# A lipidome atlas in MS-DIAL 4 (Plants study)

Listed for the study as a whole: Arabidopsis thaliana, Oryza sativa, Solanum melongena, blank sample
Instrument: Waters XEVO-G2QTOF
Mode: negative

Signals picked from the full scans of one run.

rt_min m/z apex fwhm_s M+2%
5.70 869.615 4.0e2 4 -
5.70 255.821 3.4e2 2 -
5.70 322.717 5.0e2 2 -
5.70 123.057 5.6e2 7 -
5.70 899.642 3.8e2 4 -
5.71 833.605 3.7e2 2 -
5.71 933.623 3.5e2 3 -
5.71 160.974 2.5e2 4 -
5.71 144.921 5.1e2 4 -
5.72 898.640 6.5e2 3 -
5.72 571.494 5.1e2 2 -
5.72 951.502 3.3e2 3 -
5.72 1029.764 3.4e2 3 -
5.73 159.977 6.1e2 12 -
5.73 226.899 3.0e2 3 -
5.73 779.598 4.1e2 3 -
5.73 142.883 3.9e2 5 -
5.73 827.621 5.7e2 2 -
5.73 874.631 4.5e2 2 -
5.73 794.611 4.1e2 3 -
5.73 110.033 3.2e2 2 -
5.73 102.930 3.0e2 2 -
5.73 968.604 2.9e2 6 -
5.73 122.034 2.6e2 2 -
5.74 826.623 4.1e2 5 -
5.74 680.629 3.1e2 4 -
5.75 826.635 5.6e2 3 -
5.75 922.577 5.5e2 2 -
5.75 101.933 5.4e2 10 -
5.75 857.613 3.8e2 6 -
5.75 764.657 3.8e2 2 -
5.75 892.618 2.9e2 4 -
5.75 200.859 2.9e2 6 -
5.75 101.935 6.7e2 2 -
5.75 885.657 4.9e2 2 -
5.75 697.495 4.6e2 2 -
5.75 900.673 4.4e2 4 -
5.75 257.818 3.6e2 6 -
5.75 951.520 3.4e2 2 -
5.75 978.757 3.4e2 2 -
5.75 116.925 3.1e2 1 -
5.76 197.810 5.5e2 13 -
5.76 1028.757 4.0e2 2 -
5.76 694.460 3.8e2 1 -
5.76 144.924 3.7e2 1 -
5.76 778.589 3.4e2 2 -
5.77 883.646 7.2e2 2 -
5.77 144.882 6.3e2 5 -
5.77 868.618 4.6e2 3 -
5.77 831.623 3.0e2 3 -
5.77 845.651 2.9e2 1 -
5.77 718.604 3.8e2 1 -
5.77 673.476 3.2e2 3 -
5.78 697.481 4.6e2 4 -
5.78 670.451 3.0e2 9 -
5.78 134.895 3.0e2 8 -
5.78 874.625 3.1e2 4 -
5.78 827.636 2.8e2 3 -
5.78 1028.738 2.7e2 2 -
5.79 197.806 4.3e2 5 -
5.79 910.587 3.8e2 4 -
5.80 586.258 5.2e2 5 -
5.80 984.697 4.4e2 3 -
5.80 930.722 3.4e2 2 -
5.80 975.728 3.0e2 4 -
5.81 459.401 5.6e2 3 -
5.81 584.263 5.5e2 3 -
5.81 1039.739 4.3e2 5 -
5.81 137.009 2.9e2 4 -
5.82 969.684 6.2e2 5 -
5.82 1295.134 5.5e2 3 -
5.82 124.051 5.0e2 7 -
5.82 1040.735 4.9e2 5 -
5.82 691.441 4.6e2 4 -
5.82 975.707 3.4e2 5 -
5.82 988.640 2.5e2 3 -
5.83 1075.724 4.4e2 3 -
5.83 1052.741 3.3e2 5 -
5.83 954.729 3.0e2 6 -
5.83 568.343 2.5e2 3 -
5.84 859.624 7.0e2 4 -
5.84 571.351 4.5e2 3 -
5.85 106.039 6.6e2 3 -
5.85 1063.709 4.4e2 7 -
5.85 900.658 4.0e2 5 -
5.85 861.624 3.7e2 4 -
5.85 110.042 3.1e2 5 -
5.85 115.921 2.5e2 5 -
5.86 1125.695 3.6e2 4 -
5.87 860.633 4.3e2 5 -
5.87 150.066 3.2e2 11 -
5.87 693.451 6.9e2 10 -
5.87 873.629 5.0e2 3 -
5.87 200.860 2.5e2 2 -
5.88 951.518 3.7e2 3 -
5.88 898.633 3.7e2 3 -
5.88 1118.749 3.6e2 3 -
5.88 800.618 2.7e2 6 -
5.88 107.023 2.7e2 6 -
5.89 1193.713 6.9e2 4 -
5.90 696.476 5.4e2 8 -
5.90 245.949 2.8e2 3 -
5.90 1093.743 2.8e2 5 -
5.91 1131.698 6.9e2 4 -
5.91 1147.722 4.5e2 4 -
5.91 564.535 3.6e2 5 -
5.91 694.464 2.5e2 5 -
5.92 715.625 5.4e2 4 -
5.92 796.635 5.0e2 2 -
5.92 123.055 4.0e2 11 -
5.92 688.608 3.6e2 4 -
5.92 102.934 2.5e2 5 -
5.93 938.538 7.0e2 11 -
5.93 682.635 6.9e2 4 -
5.93 767.666 4.0e2 3 -
5.93 697.486 3.7e2 2 -
5.93 768.646 3.6e2 3 -
5.93 800.563 2.8e2 3 -
5.94 833.664 2.7e2 2 -
5.95 766.666 5.1e2 5 -
5.95 672.466 4.9e2 6 -
5.95 106.042 4.5e2 16 -
5.95 696.466 4.3e2 1 -
5.95 110.035 3.3e2 4 -
5.95 670.456 5.2e2 2 -
5.95 831.645 4.5e2 4 -
5.95 849.615 5.6e2 4 -
5.95 136.051 4.8e2 14 -
5.95 856.600 3.7e2 3 -
5.95 137.036 3.2e2 3 -
5.95 939.537 3.2e2 3 -
5.96 872.650 5.0e2 4 -
5.96 845.637 4.3e2 4 -
5.96 811.615 3.6e2 2 -
5.96 138.065 3.0e2 2 -
5.96 895.673 2.7e2 2 -
5.96 694.455 4.1e2 3 -
5.96 195.806 2.8e2 3 -
5.97 1029.742 6.3e2 1 -
5.97 868.607 2.7e2 6 -
5.97 231.935 6.7e2 2 -
5.97 824.620 6.0e2 2 -
5.97 727.621 4.6e2 3 -
5.97 127.047 3.1e2 2 -
5.97 1012.675 4.1e2 3 -
5.97 134.034 2.8e2 2 -
5.98 187.941 3.4e2 17 -
5.98 320.717 2.5e2 9 -
5.98 1055.746 7.2e2 4 54
5.98 245.950 3.2e2 2 -
5.98 1090.746 3.0e2 3 -
5.98 322.717 2.7e2 3 -
5.98 148.050 2.6e2 6 -
5.99 875.639 6.9e2 3 -
5.99 710.634 6.5e2 4 -
5.99 101.934 4.2e2 2 -
5.99 936.632 3.5e2 4 -
5.99 825.612 3.5e2 4 -
5.99 1096.742 3.4e2 3 -
5.99 127.051 3.1e2 4 -
5.99 197.808 4.6e2 4 -
5.99 997.643 4.1e2 3 -
5.99 868.618 3.3e2 4 -
5.99 1127.695 2.7e2 3 -
5.99 936.695 2.5e2 1 -
6.00 889.669 5.5e2 4 -
6.00 901.657 5.4e2 4 -
6.00 136.054 4.0e2 4 -
6.00 134.038 3.8e2 4 -
6.00 1126.711 3.2e2 4 -
6.00 130.042 2.9e2 7 -
6.00 156.980 2.8e2 7 -
6.00 195.811 2.5e2 6 -
6.01 886.688 5.0e2 5 -
6.01 601.485 3.5e2 4 -
6.01 711.639 2.4e2 2 -
6.01 989.731 6.7e2 6 -
6.01 1090.762 4.2e2 5 -
6.01 829.646 4.1e2 4 -
6.02 935.640 3.4e2 4 -
6.02 1125.708 2.9e2 4 -
6.03 894.626 4.3e2 4 -
6.03 781.602 4.2e2 4 -
6.03 876.640 4.0e2 5 -
6.03 890.664 2.8e2 7 -
6.04 159.976 4.5e2 5 -
6.05 863.644 5.0e2 6 -
6.05 101.936 4.3e2 3 -
6.05 136.049 3.8e2 4 -
6.05 926.568 3.3e2 4 -
6.05 897.690 3.0e2 4 -
6.05 142.882 2.7e2 4 -
6.06 1054.761 3.2e2 5 -
6.06 979.747 2.8e2 3 -
6.06 886.659 3.8e2 5 -
6.07 1087.766 2.6e2 5 -
6.08 1041.752 4.1e2 5 -
6.09 977.724 4.3e2 4 -
6.09 1053.761 3.4e2 4 -
6.09 123.057 3.0e2 2 -
6.11 101.933 3.6e2 3 -
6.12 860.668 4.4e2 5 -
6.12 849.626 4.3e2 6 -
6.12 187.946 4.2e2 4 -
6.12 747.606 4.2e2 2 -
6.12 850.618 2.6e2 5 -
6.12 180.838 6.7e2 3 -
6.12 691.440 3.1e2 5 -
6.13 197.811 3.3e2 8 -
6.14 101.937 4.1e2 2 -
6.14 886.686 2.8e2 2 -
6.14 780.608 6.6e2 8 -
6.14 872.585 4.5e2 2 -
6.14 872.669 4.0e2 8 -
6.14 829.627 3.2e2 8 -
6.14 820.617 3.2e2 5 -
6.14 123.053 2.9e2 3 -
6.15 693.445 4.3e2 6 -
6.15 1084.779 2.6e2 3 -
6.16 781.616 5.1e2 8 -
6.16 1197.826 4.0e2 5 -
6.16 752.659 3.7e2 3 -
6.17 750.675 6.6e2 5 -
6.17 751.672 6.3e2 5 -
6.17 1071.733 6.3e2 10 -
6.17 697.479 5.5e2 4 -
6.17 811.630 5.2e2 8 -
6.17 694.453 4.7e2 5 -
6.17 824.634 3.0e2 8 -
6.17 150.066 2.8e2 8 -
6.18 856.599 4.4e2 5 -
6.18 743.669 4.0e2 3 -
6.18 666.641 3.8e2 4 -
6.18 759.648 3.5e2 5 -
6.18 824.620 3.2e2 3 -
6.18 1133.716 2.6e2 3 -
6.18 116.933 2.4e2 4 -
6.19 883.667 3.5e2 6 -
6.19 1033.762 2.9e2 4 -
6.19 939.554 2.6e2 5 -
6.22 1039.723 4.4e2 5 -
6.23 870.619 6.1e2 4 -
6.23 1102.712 5.0e2 6 -
6.23 911.625 4.2e2 5 -
6.24 868.634 4.3e2 4 -
6.24 754.654 3.2e2 5 -
6.26 852.643 6.6e2 4 -
6.26 1032.764 6.0e2 5 -
6.26 1066.737 4.5e2 9 -
6.26 1092.746 4.5e2 6 -
6.26 144.884 4.1e2 8 -
6.26 697.489 3.5e2 8 -
6.26 148.051 3.4e2 20 -
6.27 1127.721 5.5e2 6 -
6.27 672.477 3.8e2 7 -
6.28 1088.711 4.3e2 6 -
6.28 912.643 3.9e2 6 -
6.28 1071.741 3.6e2 6 -
6.29 1097.745 4.6e2 3 -
6.29 1087.712 3.0e2 6 -
6.30 101.933 6.6e2 3 -
6.30 658.574 5.0e2 2 -
6.30 871.643 3.6e2 2 -
6.30 877.650 3.2e2 4 -
6.30 658.588 5.2e2 5 -
6.30 199.805 3.9e2 8 -
6.30 1093.755 3.9e2 8 -
6.31 485.285 3.8e2 6 -
6.31 1114.719 2.6e2 3 -
6.31 944.748 4.3e2 2 -
6.31 120.059 2.8e2 3 -
6.31 1189.728 2.5e2 2 -
6.32 144.924 4.1e2 6 -
6.32 928.698 3.7e2 4 -
6.32 1128.749 3.4e2 2 -
6.32 697.481 5.8e2 6 -
6.33 672.474 6.2e2 7 -
6.33 875.652 4.9e2 4 -
6.33 197.806 6.9e2 3 -
6.33 1098.763 4.9e2 2 -
6.33 102.932 2.6e2 6 -
6.33 871.657 5.8e2 2 -
6.33 828.646 4.2e2 4 -
6.33 939.541 3.2e2 4 -
6.33 125.037 2.8e2 5 -
6.34 1442.919 5.4e2 9 -
6.34 127.050 2.8e2 18 -
6.34 134.895 2.5e2 3 -
6.36 870.611 5.7e2 4 -
6.36 869.569 5.3e2 7 -
6.36 136.050 4.3e2 5 -
6.36 670.460 3.5e2 3 -
6.36 1102.742 3.4e2 2 -
6.36 454.459 2.9e2 3 -
6.36 1076.733 2.5e2 3 -
6.36 902.670 2.4e2 4 -
6.37 612.303 5.6e2 4 -
6.37 1441.928 5.2e2 8 -
6.37 318.722 3.1e2 4 -
6.37 1465.229 2.9e2 3 -
6.38 197.810 5.7e2 6 -
6.38 614.295 5.3e2 6 -
6.38 599.390 4.8e2 3 -
6.38 673.485 3.5e2 4 -
6.38 872.674 2.8e2 6 -
6.38 142.881 2.6e2 4 -
6.39 1075.749 6.8e2 3 -
6.39 1171.732 5.9e2 4 -
6.39 1109.711 4.8e2 4 -
6.39 120.055 3.6e2 3 -
6.39 613.295 3.4e2 4 -
6.39 1443.917 2.8e2 3 -
6.40 851.654 4.2e2 3 -
6.41 746.653 7.0e2 5 61
6.41 123.056 3.5e2 2 -
6.41 150.064 2.6e2 6 -
6.41 743.653 6.3e2 5 -
6.41 599.381 5.8e2 5 -
6.41 716.623 3.1e2 5 -
6.41 322.717 2.6e2 8 -
6.41 137.011 2.5e2 3 -
6.42 1017.758 6.0e2 6 -
6.43 840.641 7.2e2 5 -
6.43 231.933 7.0e2 7 -
6.43 727.676 4.7e2 4 -
6.43 1055.791 4.2e2 3 -
6.43 255.824 3.6e2 3 -
6.43 160.973 3.4e2 4 -
6.43 826.601 3.0e2 7 -
6.43 718.630 2.6e2 2 -
6.44 764.609 5.2e2 5 -
6.44 1199.852 4.8e2 5 -
6.44 717.640 3.2e2 2 -
6.45 1069.777 5.1e2 2 -
6.45 142.884 4.9e2 8 -
6.45 691.430 2.8e2 9 -
6.47 1063.716 4.9e2 6 -
6.48 1125.707 4.1e2 3 -
6.48 1149.646 2.5e2 4 -
6.49 1126.700 5.0e2 3 -
6.49 1057.780 4.3e2 3 -
6.49 134.038 3.1e2 3 -
6.50 1075.769 3.8e2 4 -
6.50 1090.727 3.6e2 4 -
6.50 670.447 3.6e2 4 -
6.50 1089.708 3.0e2 5 -
6.51 1009.779 3.7e2 3 -
6.51 1151.659 3.3e2 3 -
6.52 672.466 4.7e2 4 -
6.52 855.670 4.0e2 6 -
6.52 1065.730 2.5e2 4 -
6.53 199.803 3.2e2 8 -
6.54 542.535 3.1e2 4 -
6.54 159.976 5.8e2 24 -
6.54 626.590 5.7e2 6 -
6.54 629.514 4.6e2 2 -
6.56 134.034 3.4e2 4 -
6.56 874.682 6.9e2 5 -
6.56 871.609 5.2e2 2 -
6.56 1100.787 2.9e2 5 -
6.57 197.810 6.4e2 2 -
6.57 1067.751 4.5e2 4 -
6.57 672.479 4.2e2 3 -
6.57 942.722 3.6e2 6 -
6.57 693.458 6.1e2 4 -
6.57 1094.763 5.6e2 2 -
6.57 1034.799 4.3e2 3 -
6.58 257.820 4.3e2 2 -
6.58 863.654 3.7e2 2 42
6.58 485.279 3.5e2 2 -
6.58 542.526 4.5e2 5 -
6.58 802.596 3.3e2 3 -
6.59 764.609 6.4e2 7 -
6.59 697.480 5.4e2 4 -
6.59 195.812 5.2e2 21 -
6.59 101.934 5.0e2 5 -
6.59 231.931 4.8e2 2 -
6.59 258.900 3.6e2 2 -
6.59 156.979 2.7e2 2 -
6.59 1445.925 6.4e2 3 -
6.59 106.040 5.8e2 2 -
6.59 1129.758 3.8e2 2 -
6.59 322.715 3.5e2 2 -
6.59 134.895 3.1e2 4 -
6.59 137.008 3.0e2 2 -
6.59 150.069 2.9e2 6 -
6.59 248.923 2.5e2 3 -
6.59 696.468 5.3e2 9 -
6.59 124.052 4.4e2 2 -
6.59 123.057 3.6e2 5 -
6.60 937.521 5.5e2 1 -
6.60 187.943 4.4e2 11 -
6.60 765.614 4.0e2 3 -
6.60 887.685 2.7e2 3 -
6.60 875.660 4.2e2 3 -
6.60 255.823 4.0e2 3 -
6.60 1009.777 3.7e2 6 -
6.61 877.650 5.6e2 2 -
6.61 102.932 2.9e2 3 -
6.61 694.442 2.7e2 2 -
